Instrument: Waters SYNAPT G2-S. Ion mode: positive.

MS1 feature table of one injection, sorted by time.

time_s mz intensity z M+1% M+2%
360 172.943 3.3e2 - - -
360 240.985 3.0e2 - - -
360 236.895 1.2e2 - - -
360 214.951 3.3e2 - - -
360 428.025 1.4e2 - - -
361 384.563 3.2e2 - - -
361 192.158 1.8e2 - - -
361 338.963 1.5e2 - - -
361 158.013 1.3e2 - - -
361 170.128 2.9e2 - - -
361 187.143 2.0e2 - - -
361 177.125 1.7e2 - - -
361 130.931 1.4e2 - - -
361 170.095 1.3e2 - - -
361 385.061 1.3e2 - - -
361 125.026 2.2e2 - - -
362 183.110 2.9e2 - - -
362 198.158 2.1e2 - - -
362 171.147 3.5e2 - - -
362 490.281 2.2e2 - - -
362 197.127 1.4e2 - - -
362 339.224 2.6e2 - - -
362 187.124 2.3e2 - - -
362 507.995 2.3e2 - - -
362 261.127 2.1e2 - - -
362 132.102 1.9e2 - - -
362 171.151 1.7e2 - - -
363 219.055 2.1e2 - - -
363 199.179 1.5e2 - - -
363 180.102 1.3e2 - - -
363 252.166 2.1e2 - - -
363 384.562 1.8e2 - - -
363 136.930 1.5e2 - - -
363 136.060 4.2e2 - - -
363 128.952 3.2e2 - - -
363 177.126 2.0e2 - - -
364 768.111 3.1e2 - - -
364 193.129 1.5e2 - - -
364 128.952 2.5e2 - - -
364 240.983 1.5e2 - - -
365 129.102 2.0e2 - - -
365 194.120 1.8e2 - - -
365 507.999 1.8e2 - - -
365 104.991 1.8e2 - - -
365 261.127 1.2e2 - - -
365 157.042 2.1e2 - - -
366 142.035 1.7e2 - - -
366 384.559 2.0e2 - - -
366 171.151 1.8e2 - - -
367 349.181 3.2e2 - - -
367 338.965 1.3e2 - - -
367 262.979 1.7e2 - - -
367 136.061 3.5e2 - - -
367 133.085 2.3e2 - - -
367 158.011 1.6e2 - - -
367 150.112 4.0e2 - - -
367 344.222 2.0e2 - - -
367 193.129 1.5e2 - - -
367 177.111 1.5e2 - - -
368 99.978 1.4e2 - - -
368 125.024 1.5e2 - - -
368 271.198 1.3e2 - - -
368 172.941 1.8e2 - - -
369 215.126 1.3e2 - - -
369 183.112 3.5e2 - - -
369 128.952 3.4e2 - - -
370 171.148 3.2e2 - - -
370 769.120 1.8e2 - - -
370 158.013 1.5e2 - - -
370 261.127 2.0e2 - - -
370 768.114 5.4e2 - - -
372 154.121 2.3e2 - - -
372 149.022 2.2e2 - - -
373 287.077 2.7e2 - - -
373 125.025 1.8e2 - - -
373 158.011 1.7e2 - - -
373 136.061 4.1e2 - - -
373 214.952 3.3e2 - - -
373 104.992 1.3e2 - - -
373 177.111 1.9e2 - - -
373 150.112 3.5e2 - - -
373 159.056 1.4e2 - - -
374 850.157 2.6e2 - - -
374 164.127 1.3e2 - - -
374 154.976 1.7e2 - - -
374 534.306 1.7e2 - - -
374 413.263 1.7e2 - - -
374 403.533 1.6e2 - - -
374 182.189 1.6e2 - - -
374 139.122 2.4e2 - - -
374 171.149 2.0e2 - - -
375 271.202 5.2e2 - - -
375 183.111 3.5e2 - - -
375 102.967 2.2e2 - - -
375 157.973 1.5e2 - - -
375 253.188 2.1e2 - - -
375 769.115 1.5e2 - - -
375 281.097 1.9e2 - - -
375 157.042 1.4e2 - - -
376 171.146 4.7e2 - - -
376 154.121 1.8e2 - - -
376 199.178 1.2e2 - - -
376 125.025 2.5e2 - - -
376 240.983 2.1e2 - - -
376 177.126 2.0e2 - - -
376 534.304 1.7e2 - - -
376 126.021 1.5e2 - - -
377 158.011 1.4e2 - - -
377 164.127 1.3e2 - - -
377 187.140 1.5e2 - - -
377 384.562 2.5e2 - - -
377 313.232 1.5e2 - - -
378 171.149 3.0e2 - - -
378 99.978 1.8e2 - - -
378 312.222 4.1e2 - - -
378 349.179 1.6e2 - - -
378 150.112 2.2e2 - - -
378 195.118 1.3e2 - - -
378 769.119 2.6e2 - - -
378 327.195 2.5e2 - - -
379 219.055 1.6e2 - - -
379 214.951 2.5e2 - - -
379 271.199 3.8e2 - - -
379 413.263 1.4e2 - - -
379 850.156 1.5e2 - - -
379 204.938 1.2e2 - - -
379 157.975 2.0e2 - - -
379 198.158 1.5e2 - - -
380 157.133 1.4e2 - - -
380 182.188 1.9e2 - - -
380 183.113 2.9e2 - - -
380 82.997 5.1e2 - - -
381 353.240 1.6e2 - - -
381 150.112 3.4e2 - - -
381 111.091 2.4e2 - - -
381 157.972 1.8e2 - - -
381 161.094 1.4e2 - - -
381 126.022 1.4e2 - - -
381 348.235 1.3e2 - - -
382 384.565 5.5e2 - - -
382 179.117 1.4e2 - - -
382 157.041 1.5e2 - - -
382 187.143 2.6e2 - - -
383 354.238 2.8e2 - - -
383 338.967 1.9e2 - - -
385 868.163 3.1e2 - - -
389 386.562 4.4e2 - - -
389 852.367 4.1e2 - - -
389 119.034 3.9e2 - - -
389 99.055 3.9e2 - - -
389 323.080 3.7e2 - - -
389 264.061 3.0e2 - - -
389 427.490 2.7e2 - - -
389 88.021 2.5e2 - - -
389 853.083 2.5e2 2 147 -
389 852.909 2.3e2 - - -
389 657.087 2.0e2 - - -
389 482.110 1.9e2 - - -
389 853.063 1.4e2 - - -
391 853.857 5.2e2 - - -
391 853.718 4.9e2 - - -
391 853.611 3.8e2 - - -
391 255.112 3.7e2 - - -
391 384.589 3.5e2 - - -
391 561.071 3.5e2 - - -
391 853.690 3.2e2 - - -
391 432.001 3.1e2 - - -
391 610.069 3.0e2 - - -
391 149.023 2.4e2 - - -
391 854.343 2.1e2 - - -
391 450.009 2.0e2 - - -
391 132.046 1.9e2 - - -
391 149.074 1.8e2 - - -
391 854.537 1.5e2 - - -
392 357.143 3.2e2 - - -
392 853.505 3.1e2 - - -
392 432.006 2.1e2 - - -
392 692.095 1.9e2 - - -
392 312.046 4.8e2 - - -
392 265.095 4.5e2 - - -
392 853.732 4.5e2 - - -
392 853.594 4.2e2 - - -
392 489.987 3.6e2 - - -
392 853.960 3.2e2 - - -
392 371.225 3.0e2 - - -
392 853.466 2.7e2 3 133 -
392 463.102 2.6e2 - - -
392 691.098 2.4e2 - - -
392 619.136 2.1e2 - - -
392 255.077 2.0e2 - - -
392 427.382 1.6e2 - - -
393 873.144 5.3e2 2 71 -
393 428.597 5.2e2 - - -
393 893.636 3.9e2 - - -
393 449.072 3.9e2 - - -
393 854.041 3.9e2 - - -
393 245.119 3.7e2 - - -
393 296.530 3.6e2 - - -
393 853.383 3.0e2 - - -
393 78.037 3.0e2 - - -
393 327.172 2.9e2 - - -
393 412.028 2.9e2 - - -
393 852.659 2.5e2 - - -
393 427.473 2.0e2 - - -
393 852.776 1.9e2 - - -
395 447.066 4.1e2 - - -
395 891.139 3.6e2 - - -
395 901.111 3.6e2 2 99 -
395 177.126 2.7e2 - - -
395 884.127 1.9e2 2 108 -
395 388.073 1.7e2 - - -
395 427.261 1.6e2 - - -
395 904.109 5.5e2 1 51 -
395 450.015 4.6e2 - - -
395 449.132 4.0e2 - - -
395 354.543 2.7e2 - - -
395 465.039 2.0e2 - - -
396 874.642 4.6e2 - - -
396 891.616 2.1e2 - - -
399 447.553 4.6e2 - - -
399 897.126 4.1e2 - - -
399 376.557 3.4e2 - - -
399 877.139 1.8e2 - - -
401 852.101 3.2e2 - - -
401 427.126 3.0e2 - - -
401 894.627 1.8e2 - - -
402 912.118 4.9e2 - - -
402 475.525 4.3e2 - - -
402 633.059 2.0e2 - - -
403 449.067 4.6e2 - - -
403 376.059 4.3e2 - - -
403 432.276 3.4e2 - - -
403 856.130 3.2e2 - - -
403 790.091 3.0e2 - - -
403 915.104 3.0e2 - - -
403 437.234 2.6e2 - - -
403 561.065 3.8e2 - - -
403 877.165 3.3e2 - - -
403 415.251 3.0e2 - - -
403 920.082 2.6e2 2 58 -
403 396.546 2.0e2 - - -
403 896.634 1.4e2 - - -
405 890.624 3.1e2 - - -
405 885.639 2.7e2 2 86 -
405 755.061 2.5e2 - - -
405 363.067 2.4e2 - - -
405 405.566 2.1e2 - - -
405 934.082 4.6e2 - - -
405 923.086 3.3e2 - - -
405 872.133 4.9e2 - - -
405 459.557 4.7e2 - - -
405 882.619 4.5e2 - - -
405 265.099 4.2e2 - - -
405 904.614 3.1e2 2 165 -
405 912.597 3.0e2 - - -
405 894.138 2.7e2 - - -
405 347.185 2.4e2 - - -
405 751.103 2.0e2 - - -
405 688.344 1.5e2 - - -
405 896.114 4.4e2 - - -
405 449.568 3.3e2 - - -
405 447.060 2.6e2 - - -
406 766.109 2.9e2 - - -
406 885.132 2.2e2 - - -
408 171.149 3.7e2 - - -
408 383.552 3.5e2 - - -
408 467.545 3.4e2 - - -
408 395.549 5.3e2 - - -
408 467.537 2.9e2 - - -
408 365.104 2.1e2 - - -
408 717.112 1.4e2 - - -
408 253.189 1.3e2 - - -
408 154.122 1.3e2 - - -
408 371.223 3.6e2 - - -
408 904.119 3.1e2 2 75 -
408 418.583 2.7e2 - - -
408 956.063 1.7e2 - - -
408 767.087 1.6e2 - - -
408 918.115 2.8e2 - - -
409 444.555 4.3e2 - - -
409 934.091 2.5e2 1 81 -
409 836.175 2.2e2 - - -
409 469.108 2.0e2 - - -
409 150.112 3.4e2 - - -
409 343.165 2.8e2 - - -
409 465.036 1.6e2 - - -
409 450.014 1.5e2 - - -
409 281.097 1.5e2 - - -
410 835.157 4.0e2 - - -
411 126.023 2.2e2 - - -
411 199.179 1.4e2 - - -
411 750.107 4.8e2 - - -
411 750.088 2.4e2 - - -
411 481.099 1.5e2 - - -
411 449.566 1.4e2 - - -
411 394.529 2.4e2 - - -
411 187.141 1.9e2 - - -
412 769.131 4.2e2 - - -
412 790.096 1.2e2 - - -
412 446.565 4.1e2 - - -
412 376.057 2.8e2 - - -
412 330.054 2.4e2 - - -
412 450.014 1.4e2 - - -
412 835.166 5.6e2 - - -
412 940.090 2.5e2 - - -
413 912.101 4.0e2 1 42 27
413 111.091 2.6e2 - - -
413 509.005 2.1e2 - - -
413 918.114 1.8e2 - - -
413 915.109 1.6e2 - - -
413 182.189 1.2e2 - - -
413 770.131 3.3e2 - - -
413 415.248 2.3e2 - - -
413 150.110 1.8e2 - - -
413 365.102 3.0e2 - - -
413 766.109 2.1e2 - - -
413 428.096 4.3e2 - - -
413 481.105 2.5e2 - - -
413 891.127 2.0e2 - - -
413 262.129 3.5e2 - - -
413 150.111 3.5e2 - - -
414 383.552 2.1e2 - - -
414 883.139 1.7e2 - - -
415 851.151 1.8e2 - - -
415 872.138 1.4e2 - - -
415 854.185 4.7e2 1 67 -
415 428.088 3.8e2 - - -
415 240.984 2.8e2 - - -
415 876.145 1.8e2 - - -
415 912.093 4.5e2 - - -
415 509.000 4.0e2 - - -
415 934.081 3.1e2 - - -
415 475.521 2.4e2 - - -
416 450.017 1.8e2 - - -
417 459.275 3.6e2 - - -
417 438.572 1.8e2 - - -
417 187.145 2.3e2 - - -
417 183.111 4.2e2 - - -
417 912.111 2.4e2 - - -
417 919.108 1.4e2 - - -
417 876.158 1.2e2 - - -
417 301.071 1.5e2 - - -
417 343.165 1.3e2 - - -
418 896.144 3.8e2 - - -
418 403.535 3.3e2 - - -
418 417.587 2.9e2 - - -
418 395.546 2.0e2 - - -
418 330.057 1.6e2 - - -
418 371.223 2.0e2 - - -
418 187.124 1.5e2 - - -
418 182.190 1.4e2 - - -
418 851.155 1.4e2 - - -
418 244.118 2.5e2 - - -
418 265.094 2.3e2 - - -
418 128.951 1.8e2 - - -
418 918.121 1.5e2 - - -
418 197.127 1.9e2 - - -
419 85.064 5.4e2 - - -
419 475.527 4.3e2 - - -
419 448.565 3.1e2 - - -
419 428.088 3.1e2 - - -
419 592.055 2.9e2 - - -
419 365.101 2.8e2 - - -
419 871.146 1.7e2 - - -
419 158.011 2.2e2 - - -
419 430.034 2.0e2 - - -
419 459.557 2.6e2 - - -
420 338.960 2.0e2 - - -
420 509.001 1.9e2 - - -
420 428.094 3.9e2 - - -
420 875.160 2.1e2 - - -
420 467.540 1.9e2 - - -
420 448.569 4.2e2 - - -
420 362.249 2.0e2 - - -
420 432.276 3.7e2 - - -
420 219.055 2.2e2 - - -
420 897.130 2.0e2 - - -
420 85.065 5.4e2 - - -
420 850.149 5.4e2 - - -
420 99.979 2.3e2 - - -
420 182.154 2.0e2 - - -
420 170.094 1.3e2 - - -
421 457.060 2.3e2 - - -
421 834.160 3.6e2 - - -
421 438.075 3.1e2 - - -
421 214.951 2.7e2 - - -
421 896.118 1.3e2 - - -
422 890.121 3.2e2 - - -
422 417.584 3.1e2 - - -
422 855.165 1.3e2 - - -
422 464.534 3.5e2 - - -
422 171.152 2.8e2 - - -
422 770.102 2.4e2 - - -
422 415.249 2.3e2 - - -
422 187.143 1.7e2 - - -
422 346.185 1.6e2 - - -
422 770.124 2.4e2 - - -
422 529.976 1.4e2 - - -
425 459.277 3.3e2 - - -
425 520.324 5.2e2 1 48 -
